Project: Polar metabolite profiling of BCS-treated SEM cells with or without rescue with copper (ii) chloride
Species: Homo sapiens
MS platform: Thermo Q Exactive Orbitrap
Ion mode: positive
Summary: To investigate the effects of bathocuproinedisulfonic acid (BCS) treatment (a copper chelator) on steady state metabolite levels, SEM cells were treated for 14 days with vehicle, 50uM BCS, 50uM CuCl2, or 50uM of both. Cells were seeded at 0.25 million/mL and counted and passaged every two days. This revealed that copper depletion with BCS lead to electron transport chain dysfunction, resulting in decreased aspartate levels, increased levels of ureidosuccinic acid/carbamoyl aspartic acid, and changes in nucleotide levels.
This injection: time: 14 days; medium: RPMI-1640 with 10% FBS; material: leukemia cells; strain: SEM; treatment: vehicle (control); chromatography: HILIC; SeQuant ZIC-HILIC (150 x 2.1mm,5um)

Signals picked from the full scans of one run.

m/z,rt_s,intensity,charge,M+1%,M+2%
150.076,452,3.9e5,-,-,-
137.060,452,1.0e5,-,-,-
121.065,452,1.0e5,-,-,-
316.176,452,8.1e4,-,-,-
119.049,454,8.3e5,1,11,-
184.108,454,3.2e5,-,-,-
194.113,454,1.9e5,-,-,-
183.078,454,1.2e5,-,-,-
175.123,454,9.0e4,-,-,-
98.077,454,8.4e4,-,-,-
133.061,454,8.2e4,-,-,-
181.122,454,7.8e4,-,-,-
155.118,454,6.6e4,-,-,-
179.107,454,6.6e4,-,-,-
201.051,454,6.5e4,-,-,-
631.047,454,6.3e4,-,-,-
212.102,455,7.2e5,1,12,-
144.096,455,4.6e5,-,-,-
141.066,455,4.1e5,-,-,-
118.065,455,2.7e5,-,-,-
129.092,455,2.2e5,-,-,-
91.054,455,1.3e5,-,-,-
235.080,455,9.5e4,-,-,-
126.073,455,9.4e4,-,-,-
170.081,455,9.4e4,-,-,-
270.085,455,6.8e4,-,-,-
114.072,455,6.6e4,-,-,-
219.097,457,6.5e5,-,-,-
153.066,457,4.2e5,-,-,-
428.092,457,3.0e5,-,-,-
229.154,457,2.4e5,-,-,-
164.143,457,2.0e5,-,-,-
192.099,457,1.9e5,-,-,-
285.107,457,1.5e5,-,-,-
155.071,457,1.5e5,-,-,-
396.197,457,8.9e4,-,-,-
336.325,457,6.8e4,-,-,-
146.081,458,2.0e5,-,-,-
192.118,458,1.6e5,-,-,-
293.060,458,1.0e5,-,-,-
